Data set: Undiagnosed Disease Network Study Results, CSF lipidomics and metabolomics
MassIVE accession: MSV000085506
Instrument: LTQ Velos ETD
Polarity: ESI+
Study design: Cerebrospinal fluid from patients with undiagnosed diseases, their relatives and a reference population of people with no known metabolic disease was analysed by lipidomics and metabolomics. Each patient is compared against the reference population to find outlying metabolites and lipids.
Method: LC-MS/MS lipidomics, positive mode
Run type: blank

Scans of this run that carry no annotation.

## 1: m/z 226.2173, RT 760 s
166.1580	100
208.1589	93
150.1559	58
209.2141	25
180.1667	17
169.1482	10
155.1126	8
122.1303	6
154.1049	6
110.1142	4
128.1691	4

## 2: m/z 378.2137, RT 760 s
99.0440	100
101.0591	70
115.0759	67
313.3377	57
360.2934	53
160.0885	48
113.0595	48
283.0535	45
92.9930	44
141.0875	44
375.1614	43
376.3447	42
176.9483	41
118.0944	40
114.9801	40
117.0308	38
140.9805	38

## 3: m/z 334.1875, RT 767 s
317.1713	100
171.0758	47
316.1284	42
97.0354	41
101.0523	35
149.1545	31
113.1204	28
299.1790	27
169.1211	25
99.0609	22
167.1461	21
109.1128	21
111.0662	17
155.1708	17
131.1172	15
123.0634	13
157.1498	13
125.0663	12

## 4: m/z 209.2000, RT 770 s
191.1167	100
167.1487	42
182.2136	36
149.1301	33
152.1694	23
139.1746	20
163.1963	17
151.1420	15
181.1846	9
100.1256	9
153.1652	8
135.0616	4

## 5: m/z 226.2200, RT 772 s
167.1765	100
166.1412	77
100.1357	60
208.1688	51
141.1553	50
209.1600	34
72.1040	14
123.1425	13
184.1921	9
180.0643	7
190.1374	6
181.2230	5

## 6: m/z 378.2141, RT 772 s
99.0439	100
97.0646	86
101.0600	53
115.0764	46
191.0581	40
96.8916	40
158.0097	39
91.0136	37
168.1831	35
318.8585	35
196.8671	32
153.0013	32

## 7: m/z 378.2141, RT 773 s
378.2197	100
360.1514	38
361.2310	35
343.0876	11
115.0746	8
318.0799	8
327.2121	7
156.9867	7
320.0699	7
113.0541	7
248.2014	6
342.0645	5
315.2475	5
334.0106	5
123.1102	4
141.0782	4
293.1322	4
142.1670	4

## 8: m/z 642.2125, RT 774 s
355.0713	100
237.0803	55
281.0523	23
285.0115	22
341.0189	17
223.0645	16
299.0629	12
359.0294	11
267.0021	10
429.0957	8
221.0865	7
149.0453	5

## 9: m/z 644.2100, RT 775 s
595.1765	100
373.1258	31
447.1436	17
371.1166	14
609.2912	14
594.1118	11
372.1325	9
223.0546	8
357.1311	7
445.1993	6
225.1544	6
446.1973	5
355.1358	4

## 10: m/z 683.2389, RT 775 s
623.0256	100
595.0013	96
625.3940	90
665.5816	73
639.4559	58
609.4296	48
595.9565	43
537.3423	41
551.3174	38
666.5363	35
674.4905	34
491.3185	34
553.3442	32
495.1906	32
535.3364	30
598.0885	24
521.2201	23
367.1693	21

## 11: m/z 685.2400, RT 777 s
667.7227	100
668.7019	87
641.3433	37
555.1948	24
649.5859	23
597.4872	19
351.2217	19
325.3064	18
627.2061	17
655.5433	16
428.9171	15
639.5078	15
356.2955	15
563.2269	14
430.1758	13
311.2378	13
369.3686	12
383.1658	12

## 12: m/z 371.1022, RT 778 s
285.0109	100
355.0712	80
267.0000	51
281.0521	9
149.0454	6
299.0624	6
268.9799	5

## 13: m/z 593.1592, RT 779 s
355.0179	100
577.0210	14
371.1166	14
584.9403	9
575.3982	8

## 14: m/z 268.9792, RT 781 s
251.1957	100
209.1999	21
223.2245	18
168.9818	16
211.0242	16
252.2639	13
123.1271	12
225.0694	9
195.2251	9
155.1464	6
207.0425	6
109.1430	5
170.2164	5
241.9312	5
127.1324	5
205.0490	4

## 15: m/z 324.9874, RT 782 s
324.9881	100
309.9651	1

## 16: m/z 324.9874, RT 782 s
307.1961	100
267.2151	23
279.2311	22
265.2264	18
123.1368	15
306.3612	11
237.2704	10
263.2056	10
251.1326	10
153.0799	9
165.1557	9
247.0957	8
179.0628	8
209.2444	8
289.1782	8
207.2038	7
261.2973	6
193.1354	6

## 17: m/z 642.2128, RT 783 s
355.0711	100
237.0808	40
285.0107	22
281.0519	15
299.0642	15
359.0310	12
223.0634	11
341.0199	11
267.0001	10
149.0458	8
280.7310	7
105.0714	7
482.3287	6
368.2673	6
314.2647	6
175.1410	6
198.0669	6
304.3568	6

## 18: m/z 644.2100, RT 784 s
595.1468	100
373.1165	21
447.1266	18
371.1774	15
609.1443	15
594.1813	12
223.0251	11
357.1708	10
372.2174	9
225.0335	5
355.1116	4

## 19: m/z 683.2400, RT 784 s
595.0071	100
625.1932	86
623.2925	76
665.3500	75
649.6334	59
674.1006	55
495.2417	47
551.0621	39
383.3203	38
594.2089	37
461.0049	37
461.8766	33
606.4590	32
607.3907	30
290.9179	29
163.0123	28
609.3899	26
416.0296	25

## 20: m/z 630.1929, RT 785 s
355.0715	100
223.0647	44
281.0525	31
285.0114	23
299.0627	19
225.0439	14
267.0004	11
341.0191	8
359.0292	6
207.0336	5
371.1034	5
297.0838	4

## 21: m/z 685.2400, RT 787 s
667.5942	100
668.5696	35
625.4392	18
627.1065	14
555.3680	14
600.0451	12
597.3090	12
609.3417	9
383.2533	9
495.3057	9
656.9838	8
603.1335	8
624.8128	8
409.2318	7
604.2325	7
587.1151	7
627.8607	7
581.4798	6

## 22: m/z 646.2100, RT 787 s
597.0324	100
629.4990	22
375.2068	18
611.2787	18
373.1850	13
637.6566	12
449.2316	12
225.0673	11
374.1314	10
359.0411	10
447.0928	9
628.4800	9
561.0174	9
586.2726	8
595.4311	6
534.5740	6
504.3187	5
583.1359	5

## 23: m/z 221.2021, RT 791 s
203.1137	100
193.1641	23
161.1793	23
204.1347	23
163.1918	14
162.0965	8
125.0632	8
113.0815	7
177.1352	7
109.0777	6
164.0444	6
165.1364	6
147.1137	6
111.1404	5
150.1981	5

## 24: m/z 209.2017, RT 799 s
191.0954	100
149.1093	42
139.1721	29
167.1047	25
153.1337	13
151.1574	8
177.2150	5
163.1628	5

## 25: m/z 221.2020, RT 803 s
203.1715	100
161.1689	34
175.0927	25
179.1651	17
113.1261	14
111.0267	12
204.1366	11
163.1079	9
123.1219	8
109.1056	6
173.2237	4

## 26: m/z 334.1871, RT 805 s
317.1024	100
97.0574	39
101.0727	37
171.1306	32
316.2286	30
113.1331	30
169.0968	28
99.1135	27
299.1795	25
167.0625	24
109.1216	23
274.1854	22
115.1526	21
149.0831	15
157.0572	14
155.1452	13
257.0636	13
111.0810	12

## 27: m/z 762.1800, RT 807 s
534.9719	100
149.0455	46
221.0853	39
460.9539	33
400.9859	27
147.0662	13
355.0718	13
281.0532	11
415.0393	10
239.0946	8
299.0623	7
225.0452	6
326.9676	6
184.0739	5
344.9780	5
549.0259	5
341.0185	5

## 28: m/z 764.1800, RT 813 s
729.1929	100
713.1552	17
728.3583	16

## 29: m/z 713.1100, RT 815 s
536.9694	100
149.0454	74
221.0850	37
462.9505	24
402.9841	23
535.9701	22
534.9728	20
147.0661	18
400.9862	12
151.0423	11
167.0570	10
223.0811	9
225.0432	9
222.0840	8
401.9879	7
239.0967	7
461.9511	7
420.9974	5

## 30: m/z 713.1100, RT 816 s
625.0397	100
551.0264	32
491.0709	31
467.3896	21
221.1461	19
624.0453	18
653.3394	17
695.2988	14
548.9971	13
489.0302	12
623.0647	8
417.1013	8
550.0136	8
669.3522	8
490.0387	7
628.0848	7
654.8066	6
281.0585	6

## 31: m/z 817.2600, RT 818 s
799.7032	100
800.7845	71
798.8658	61
341.2454	40
547.3136	35
647.1299	34
308.8240	31
730.6978	30
371.1523	27
629.4863	25
659.3533	25
584.2790	24
756.1089	24
683.0181	24
593.9615	24
579.3123	24
374.9334	24
687.5195	22

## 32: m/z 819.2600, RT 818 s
801.6013	100
687.5744	80
559.4205	58
775.0276	48
761.1906	44
392.9524	37
689.4847	37
775.9726	34
183.0144	34
737.2102	32
797.1298	31
173.1888	29
467.1865	29
269.0119	28
500.8840	27
577.9526	27
455.3533	27
664.4408	25

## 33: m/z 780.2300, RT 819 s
745.1401	100
507.2149	11
449.1697	10
373.1765	9
505.2102	7
431.1990	7
506.2196	6
504.2907	6
357.1689	6
743.7385	6
447.1762	6
521.2188	5
432.2101	5
375.1296	5
372.1915	5
523.1049	4

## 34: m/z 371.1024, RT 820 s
285.0109	100
355.0714	78
267.0001	52
281.0523	9
299.0632	6
149.0453	6

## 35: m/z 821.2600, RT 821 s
803.2929	100
671.3265	73
761.3800	69
375.1589	66
763.1940	45
633.4589	42
559.1877	39
376.0925	38
391.3965	35
377.1850	33
575.3662	31
619.2175	31
804.0035	30
744.3049	30
798.8207	29
355.0427	28
805.0151	27
687.3631	26

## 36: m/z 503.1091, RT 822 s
281.0523	100
149.0455	95
299.0629	68
415.0389	46
344.9782	35
147.0664	27
221.0850	27
326.9677	24
341.0192	24
359.0299	13
167.0561	12
239.0955	8

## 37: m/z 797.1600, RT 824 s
797.1657	100
353.0414	22
227.2011	14
685.2468	6
736.5821	5
218.0608	5
245.1246	5
344.2781	4
266.9855	4
122.9918	4
166.8842	4

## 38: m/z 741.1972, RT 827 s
723.5612	100
503.2109	81
681.2057	71
683.1774	53
495.3702	43
697.2271	38
724.4987	36
429.1429	35
611.4340	30
725.3052	25
281.1216	23
656.0815	22
367.2159	21
678.7863	21
552.9734	21
722.7374	21
557.2715	21
653.5065	21

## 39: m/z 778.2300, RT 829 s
743.2787	100
742.4566	26
505.1681	22
447.1345	14
431.1541	11
504.1848	10
373.0046	9
371.1708	9
520.0711	7
355.1386	6
521.1399	6
283.0815	5
372.1171	5
445.2445	5
503.2404	4
357.1194	4

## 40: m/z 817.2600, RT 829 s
799.6631	100
645.8704	34
788.0348	32
800.5923	26
687.8615	25
309.1388	22
785.4316	18
651.2502	14
757.4266	14
716.8765	14
759.3711	14
521.5056	13
715.6815	12
655.4108	11
398.3234	11
555.1038	9
367.1674	9
629.7043	8

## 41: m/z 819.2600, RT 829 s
759.7547	100
801.7747	99
675.4129	62
573.2906	53
811.2350	43
375.1259	41
661.2115	38
742.3004	31
559.3815	31
369.7390	29
673.5922	29
633.6061	27
597.1312	26
698.9266	24
731.5316	22
692.5156	22
325.2855	22
802.6667	21

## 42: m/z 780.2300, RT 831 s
745.2571	100
505.2023	16
744.4255	14
507.1242	11
523.1215	10
449.1968	10
447.1439	7
373.1278	6
763.6365	6
506.2128	5
729.3695	5
388.9763	5
371.2275	5
431.1989	4
225.2149	4
372.1689	4

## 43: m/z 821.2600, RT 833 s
803.5291	100
761.1445	95
735.8470	59
763.2908	56
671.2451	53
720.9050	45
804.7983	45
785.5648	43
749.3012	39
691.7189	36
738.9239	34
589.6459	32
631.5739	32
789.8564	31
577.1270	30
651.1824	27
566.4127	26
777.0029	26

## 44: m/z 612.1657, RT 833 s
149.0454	100
400.9859	40
475.0050	31
147.0662	29
281.0512	16
221.0854	12
341.0187	12
355.0714	12
299.0625	12
418.9959	11
359.0297	10
167.0561	10
458.9738	7
223.0636	5
225.0428	4

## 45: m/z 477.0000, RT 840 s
459.3044	100
460.2087	45
458.5384	23
416.9780	17
460.9812	15
468.8566	12
441.1935	11
419.1305	10
403.0627	9
389.3360	7
357.2560	7
271.1696	6
303.1915	5
418.3407	5
395.1752	4
255.1217	4
267.1926	4
327.1599	4

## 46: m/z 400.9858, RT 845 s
383.2000	100
341.1359	50
300.1485	48
313.1786	47
384.1069	36
343.1925	35
299.3268	35
327.0995	27
357.0443	25
382.2494	25
355.3055	23
271.2357	21
181.2002	18
255.3188	17
197.2133	17
195.1550	17
345.2320	16
269.2304	16

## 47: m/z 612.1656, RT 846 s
149.0454	100
400.9860	43
281.0534	32
475.0066	29
147.0662	27
355.0692	26
223.0640	24
299.0639	21
418.9961	14
221.0857	14
341.0172	12
167.0554	11
359.0319	9
313.2215	7
549.4899	7
91.0606	6
138.8601	6
237.0744	6

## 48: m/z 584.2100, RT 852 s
535.1306	100
534.3569	30
237.0852	20
239.0469	12
238.0694	9
373.0495	4

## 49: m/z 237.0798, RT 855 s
219.2229	100
104.1391	34
179.1448	22
177.1707	15
209.1671	14
195.1487	12
220.2619	11
191.1807	9
218.1975	7
109.1103	6
201.2071	6
172.1933	6
193.2289	5
175.2236	5
152.1840	5
139.1462	5
113.0392	4

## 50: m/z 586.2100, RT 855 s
537.1089	100
239.0936	14
536.2473	12
237.0471	7
238.0732	5
240.0624	4

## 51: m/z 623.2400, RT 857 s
563.1830	100
614.9152	90
605.2832	55
565.2405	48
567.2988	41
535.2125	41
579.0430	30
538.0988	27
493.3649	26
502.8828	20
523.3638	15
606.1281	15
587.1716	14
267.1988	13
433.2174	12
369.1456	12
509.1385	11
545.8616	11

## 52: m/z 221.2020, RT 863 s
203.1256	100
161.0553	34
179.1364	26
204.1815	20
163.1876	19
175.2024	15
162.0509	13
165.1910	11
193.1677	9
123.1519	7
164.1635	7
137.0822	7
150.1943	6
99.0934	5
113.1262	5
111.0601	5
147.1499	5
201.0640	5

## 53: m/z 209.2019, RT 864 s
191.0923	100
149.0554	55
182.2269	55
167.0649	48
139.1227	43
152.1455	43
151.0822	10
181.1879	9
121.1079	8
173.2109	7
166.1796	7
113.1223	6
177.0883	6
135.1608	5
125.1527	5

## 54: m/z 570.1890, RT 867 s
237.0059	100
553.3593	53
311.0512	16
552.3790	14
371.1509	13
512.2411	7
510.3784	6
535.3459	5
485.0988	5
384.9312	5
509.2238	5
551.3741	4

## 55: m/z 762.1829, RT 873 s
534.9717	100
149.0454	38
460.9532	29
400.9853	14
221.0848	12
147.0665	10
549.0275	5

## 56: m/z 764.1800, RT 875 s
747.0876	100
729.0920	8
745.8253	6
657.1288	5
747.7919	4

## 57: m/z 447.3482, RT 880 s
141.1005	100
290.1373	89
308.1784	87
142.1325	63
307.1971	56
289.1041	55
85.0994	43
99.0963	29
86.0970	14
431.3187	8
149.0571	7
167.0911	5
430.2932	5

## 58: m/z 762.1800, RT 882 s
534.9720	100
400.9859	74
149.0455	52
489.0575	47
355.0715	46
475.0059	42
460.9547	30
221.0849	27
415.0376	26
418.9972	22
281.0522	19
223.0651	17
549.0233	16
147.0666	14
299.0634	13
341.0196	10
225.0442	8
563.0774	8

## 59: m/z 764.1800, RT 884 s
729.1970	100
747.1541	71
746.2158	18
581.1804	10
728.3398	7
657.0656	6
713.2394	6
507.1294	5

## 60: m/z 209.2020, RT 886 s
191.1428	100
182.1799	53
149.0575	35
139.1137	33
167.1146	28
192.1427	19
151.1772	10
113.1171	7
121.1169	5
181.1778	4
135.1424	4
